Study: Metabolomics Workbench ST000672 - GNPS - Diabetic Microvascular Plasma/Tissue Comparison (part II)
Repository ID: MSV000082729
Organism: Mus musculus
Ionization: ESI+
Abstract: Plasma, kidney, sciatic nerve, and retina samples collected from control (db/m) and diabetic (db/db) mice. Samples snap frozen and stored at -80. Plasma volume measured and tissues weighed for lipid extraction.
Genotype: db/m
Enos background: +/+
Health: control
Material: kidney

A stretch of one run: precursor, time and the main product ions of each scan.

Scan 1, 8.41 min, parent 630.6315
252.2674 11
262.2512 11
264.2674 100
282.2779 18
600.6022 8
612.6016 31

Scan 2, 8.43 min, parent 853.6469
162.9565 1
184.0722 1
425.3982 1
670.5875 2
711.6190 1
712.6255 12
794.5732 18
795.5765 1
850.9125 1
853.6469 100

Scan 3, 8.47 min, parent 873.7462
184.0732 17
815.6917 100
873.7424 15

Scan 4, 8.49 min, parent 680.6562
59.0634 4
263.2353 8
357.3164 3
379.2803 4
383.3151 64
407.3123 100
409.3349 4
495.2662 10
551.3206 12
575.4973 77
603.5439 4
604.5963 3
607.3894 15
662.6467 7
663.4485 48
663.5698 3
680.6616 53

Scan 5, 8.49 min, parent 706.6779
59.0634 10
184.0734 4
262.2530 1
407.3102 1
409.3234 1
601.5101 1
604.4052 1
630.6125 5
648.6299 1
649.5159 1
689.5721 1
706.6777 100

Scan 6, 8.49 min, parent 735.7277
88.1138 30
184.0729 100
185.0766 15
262.2537 4
630.6094 21
648.6204 8
735.7316 66

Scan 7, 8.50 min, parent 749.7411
100.1149 5
101.1095 5
102.1303 42
184.0718 83
185.0771 17
198.0868 12
262.2509 19
263.2544 7
264.2644 11
364.2599 9
365.2591 6
385.2674 14
386.2749 18
386.2945 7
432.3417 4
608.4919 8
608.5898 6
614.6034 13
630.5805 3
630.6187 31
631.6103 23
632.6163 48
648.6273 14
650.6321 20
731.4628 3
732.6533 5
747.2063 5
749.7393 100

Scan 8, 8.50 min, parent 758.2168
147.0649 2
184.0717 24
207.0330 2
221.0804 3
266.9955 1
281.0506 17
326.9644 1
341.0159 10
355.0706 5
367.3162 1
415.0332 6
429.0852 8
503.1053 13
617.5638 1
617.6153 1
741.1768 1
758.2150 100

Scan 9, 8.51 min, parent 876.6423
184.0724 46
735.6158 100
818.6890 32
873.8607 4

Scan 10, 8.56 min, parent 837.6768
654.6096 14
778.6002 26
834.9933 1
837.6715 100

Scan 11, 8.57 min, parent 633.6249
250.2493 1
251.2515 1
252.2614 1
262.2504 8
263.2556 15
264.2588 10
265.2630 2
266.2809 1
280.2598 1
281.2693 2
282.2688 2
370.3953 1
603.5695 1
603.6155 1
615.6063 6
615.6472 1
631.5760 1
631.6087 1
633.6234 100

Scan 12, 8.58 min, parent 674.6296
262.2522 33
280.2629 5
313.2511 4
387.2857 11
626.6151 4
638.6160 9
639.5670 9
656.6249 100
657.5764 26
674.6303 53

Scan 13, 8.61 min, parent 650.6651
262.2523 13
263.2558 17
264.2599 8
614.6114 11
632.6222 100

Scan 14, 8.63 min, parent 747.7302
184.0723 24
185.0767 3
262.2512 22
280.2624 3
606.5553 6
612.6022 9
630.6120 100
648.6239 30
651.5305 4
684.4597 3
747.7233 20

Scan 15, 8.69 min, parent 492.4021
101.1170 6
102.1286 100
149.0206 3
251.0460 10
307.1104 11
363.1692 22
391.2780 5
419.2315 15
475.2845 15
475.3159 6
492.4005 55

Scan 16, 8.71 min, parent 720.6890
59.0631 6
184.0722 100
579.5312 19
605.5394 7
718.2736 4
720.6891 62

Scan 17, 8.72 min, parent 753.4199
88.1099 1
171.1129 1
184.0748 3
203.1845 2
330.2830 1
337.2708 2
361.2657 4
361.2756 4
361.2963 2
362.2678 9
362.2875 4
379.3914 3
385.2558 1
389.2957 2
392.2909 8
393.2846 9
612.5432 6
627.5183 1
634.6468 2
694.5258 2
698.4294 6
718.6148 3
718.6296 3
736.6075 9
744.4749 3
753.4198 100

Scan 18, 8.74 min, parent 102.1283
58.0688 6
60.0478 46
60.0843 36
74.0987 3
102.1288 100

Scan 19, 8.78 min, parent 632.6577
252.2656 11
264.2671 100
282.2757 18
368.3875 3
602.6144 4
614.6181 19

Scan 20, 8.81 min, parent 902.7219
184.0735 42
551.4850 4
575.4995 13
587.4739 3
605.4725 5
625.5251 3
629.4814 7
722.6979 23
722.7263 3
740.7037 47
760.5886 4
814.5897 4
815.6208 4
815.6858 81
842.5958 4
844.6690 100
867.6989 19
884.7140 4
885.6227 4
885.7103 7

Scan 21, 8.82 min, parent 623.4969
81.0720 1
95.0879 1
107.0891 1
184.0724 4
185.0782 1
199.1454 1
203.1802 2
245.2188 1
263.2374 1
265.2721 1
321.2672 1
337.2738 11
605.4032 1
605.5894 2
605.6359 1
606.6367 1
623.4984 100

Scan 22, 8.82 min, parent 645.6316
149.1314 2
197.0802 69
203.1773 2
231.2100 2
237.1135 4
262.2492 21
263.2548 15
281.2595 2
343.3016 3
365.3156 2
393.3466 2
453.2957 2
509.3758 2
535.3771 2
549.3757 2
589.4174 3
610.5692 16
613.4525 4
613.4821 2
627.4557 3
627.4814 8
627.6211 8
643.5759 3
645.6330 100

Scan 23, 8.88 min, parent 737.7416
88.1137 37
264.2668 6
614.6227 2
632.6284 30
650.6382 10
737.7429 100

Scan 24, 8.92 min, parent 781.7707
132.1382 100
184.0737 37
185.0768 8
479.3682 4
508.4012 7
574.5573 4
577.5186 4
598.4854 7
598.5446 5
624.5000 4
627.5197 6
628.5465 6
640.5747 4
651.5803 19
699.5754 4
721.4637 5
722.4810 9
722.5464 5
745.5938 5
746.6199 20
763.6382 9
764.6024 4
772.4986 3
779.0251 4
781.7661 82

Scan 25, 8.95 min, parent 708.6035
59.0633 16
184.0714 3
263.2347 2
264.2699 2
407.3141 38
409.3305 4
411.3456 28
435.3453 1
575.5012 1
603.5315 38
629.5265 13
630.5269 5
631.5302 30
632.6251 6
691.5841 2
706.3445 1
708.5960 100

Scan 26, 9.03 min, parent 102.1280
57.0746 1
58.0685 8
60.0483 35
60.0848 44
74.0990 4
102.1299 100

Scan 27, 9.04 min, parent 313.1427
91.0558 86
149.0239 100
205.0919 25
222.1148 6
296.2159 4
313.1417 45

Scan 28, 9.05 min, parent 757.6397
59.0656 2
138.1380 2
184.0739 13
184.0900 2
311.2354 2
313.2993 2
386.2787 3
411.3871 5
412.3878 8
573.4744 2
574.4841 3
599.4905 5
599.5327 2
600.4830 3
600.5076 3
601.5120 12
603.5308 2
625.5120 2
626.5255 3
627.5463 6
628.5285 5
698.4670 5
698.4935 8
722.5839 2
722.6180 3
740.6248 2
740.6602 2
757.6451 100

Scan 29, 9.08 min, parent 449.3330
59.0625 73
350.3354 7
366.2060 6
432.2083 3
449.3387 100

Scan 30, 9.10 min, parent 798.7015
149.0242 19
167.0352 8
184.0755 9
196.0955 8
197.0991 5
261.1472 4
279.1618 7
391.2812 100
740.6105 4
780.5511 4
780.7098 3
781.6288 8
781.6600 3

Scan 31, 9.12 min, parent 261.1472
54.9879 15
98.9772 100
99.9789 34
121.0981 12
140.0044 43
141.0016 27
141.0411 19
158.9939 18
159.0349 25
159.9954 20
160.0368 40
174.1061 11
201.0640 15
202.1251 4
219.1207 15
243.1708 8

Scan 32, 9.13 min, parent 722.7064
59.0639 10
184.0727 24
185.0763 6
263.2326 4
337.2752 4
339.2868 12
359.2623 6
367.3192 3
407.3100 7
421.3268 17
423.3523 7
423.3824 5
423.3949 5
425.3632 21
449.3857 6
551.5011 11
603.5213 25
607.5477 3
617.5516 15
625.5127 8
627.5054 4
627.5322 8
646.6477 6
658.3970 9
687.6248 47
705.4988 4
705.6105 5
722.7068 100

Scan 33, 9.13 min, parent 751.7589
88.1143 63
89.1146 11
184.0755 30
341.3024 9
359.2516 6
365.2609 24
383.3031 15
387.2895 12
388.2815 10
388.2987 8
392.2921 17
477.3547 7
478.3414 7
478.3513 9
551.5020 24
552.5083 71
610.4991 12
610.5328 28
611.5318 6
625.5127 6
627.5334 6
634.6506 17
646.6551 38
652.6548 36
679.5220 11
716.5779 38
749.2397 7
751.7547 100

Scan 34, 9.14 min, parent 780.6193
182.0825 6
184.0727 14
217.1906 2
222.0422 1
223.0427 1
385.2620 1
474.3190 1
475.3260 1
478.3253 1
494.3559 1
597.4767 7
599.5461 2
623.4883 2
626.5527 1
627.5214 6
630.4796 1
639.5276 1
639.5641 1
656.4882 1
721.4716 4
730.5720 2
744.4125 1
745.6177 6
762.6197 3
763.6140 3
778.0952 1
778.1346 1
780.6093 100

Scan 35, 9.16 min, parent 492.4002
102.1291 100
363.1653 3
363.1795 9
419.2351 4
475.2987 15
492.4027 35

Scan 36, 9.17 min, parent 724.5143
93.0697 1
131.0854 1
184.0691 4
184.0800 1
266.2779 1
339.2886 1
341.3031 2
361.2686 22
364.2599 16
484.2768 1
583.4740 2
583.5114 6
604.5337 3
608.3959 7
609.5011 3
627.5466 2
628.5440 1
660.4168 2
662.4150 2
664.4522 10
681.4595 2
689.5989 2
689.6323 2
706.5209 2
707.5123 4
707.5511 3
715.9845 3
724.5168 100

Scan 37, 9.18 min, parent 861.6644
159.1216 1
184.0727 5
197.0790 5
237.1080 2
263.1206 2
263.2573 3
355.1877 2
397.3819 6
398.3883 4
430.3280 2
516.3941 3
550.4832 2
551.5116 3
575.4980 1
576.5048 1
588.4606 2
590.4767 1
627.5362 4
677.6061 2
760.5532 2
760.5726 3
762.5798 2
797.5843 2
829.6371 4
843.7368 3
844.6847 2
844.7304 5
861.6743 100

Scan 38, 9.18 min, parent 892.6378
184.0741 5
197.0803 7
601.4983 4
627.5148 3
709.5921 4
709.6049 6
796.6333 100
805.6811 8
827.6729 3
832.5344 3
833.6100 4
834.5912 25
834.6334 3
839.7357 4
857.7166 5
857.7403 17
875.7678 5

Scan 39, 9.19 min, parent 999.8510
184.0723 13
941.7931 100

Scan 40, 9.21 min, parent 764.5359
184.0724 33
579.5255 5
623.4961 100
649.5103 4
762.0882 5

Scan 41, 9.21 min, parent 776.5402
125.0113 3
132.1440 4
159.1172 3
184.0750 42
198.0917 7
384.0681 8
385.2701 100
386.2827 5
392.2898 55
466.3279 8
477.3448 3
503.3746 12
508.2827 7
549.5003 4
577.5065 18
577.5277 25
591.5488 5
635.5223 30
635.5504 9
758.5714 7

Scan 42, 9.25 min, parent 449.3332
59.0626 61
449.3352 100

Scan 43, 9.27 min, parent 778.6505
184.0732 45
185.0796 4
209.0131 4
221.0499 29
385.2815 5
386.2751 8
387.2847 12
392.2823 4
461.2938 9
473.3295 34
489.3141 4
603.5148 6
625.5118 4
637.5090 8
637.5269 12
637.5508 4
643.6513 5
661.6614 28
679.6743 17
713.5569 7
720.5797 20
725.6145 7
743.6114 100
746.5890 12
750.6052 5
760.6345 4
760.7120 9
761.6200 14

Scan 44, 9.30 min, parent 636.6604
184.0712 1
264.2678 2
268.2982 20
286.3081 3
296.2888 1
368.3867 8
618.6448 24
619.5354 1
619.6179 3
636.6567 100

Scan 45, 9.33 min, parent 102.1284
53.0043 1
58.0685 8
60.0478 38
60.0840 40
74.0981 5
102.1287 100

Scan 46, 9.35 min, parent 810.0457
149.1393 6
184.0715 100
185.0759 5
208.0410 4
223.0926 3
251.0893 4
626.5729 15
722.5689 4
750.5448 6
750.5811 6
777.5941 4
795.6228 18
810.0422 11

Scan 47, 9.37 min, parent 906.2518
147.0660 1
184.0732 2
207.0301 2
221.0832 4
266.9939 1
281.0475 4
341.0154 7
355.0703 11
369.1179 1
400.9858 1
415.0382 2
429.0847 20
503.1085 2
563.0773 1
579.5286 1
633.5068 1
651.1457 1
819.6525 1
847.6315 2
847.6867 3
848.6898 4
848.7361 1
889.2143 1
906.2487 100

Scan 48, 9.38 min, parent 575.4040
57.0743 1
149.1346 2
151.0760 2
161.1312 2
163.1455 3
169.0846 2
173.1318 2
189.1628 4
197.0787 34
199.1461 2
203.1798 2
205.0855 2
215.1731 3
229.1983 1
237.1051 5
257.2218 1
263.1261 2
267.2181 2
311.2635 1
325.2777 2
365.3198 1
391.3381 2
475.3095 2
479.3006 2
493.3297 3
543.3692 2
557.3823 2
575.4047 100

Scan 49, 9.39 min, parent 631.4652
135.1138 1
154.0624 1
159.1189 2
163.1463 1
169.0918 2
171.0759 1
177.1635 1
182.0537 1
197.0799 27
235.1019 1
237.1100 3
243.2110 2
261.1483 1
262.2499 2
264.2652 1
353.3319 2
381.3506 1
427.2881 1
447.3963 1
599.4566 1
612.6059 1
613.6119 3
614.4413 2
631.4641 100

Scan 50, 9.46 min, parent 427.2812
145.1004 2
149.1313 2
151.0775 2
154.0634 5
161.1349 2
167.0724 1
175.1494 5
177.1638 4
181.0834 8
182.0581 2
191.0655 2
195.1034 2
197.0799 40
197.1009 2
211.0991 4
217.0796 2
217.1942 4
231.0997 3
243.2185 2
259.1314 3
263.1276 2
285.1316 2
295.1577 6
305.1733 3
381.2731 3
395.2535 10
409.2660 12
427.2818 100

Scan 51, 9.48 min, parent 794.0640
124.9998 5
183.0651 3
184.0726 100
185.0734 22
196.0961 16
197.0780 4
236.1216 3
249.1405 12
250.1449 7
318.2043 8
372.2521 4
385.2512 4
386.2661 8
454.3222 5
522.4026 4
534.3790 5
652.5315 26
653.5474 20
706.5326 5
706.7350 17
735.5593 9
791.0583 9
794.0641 6
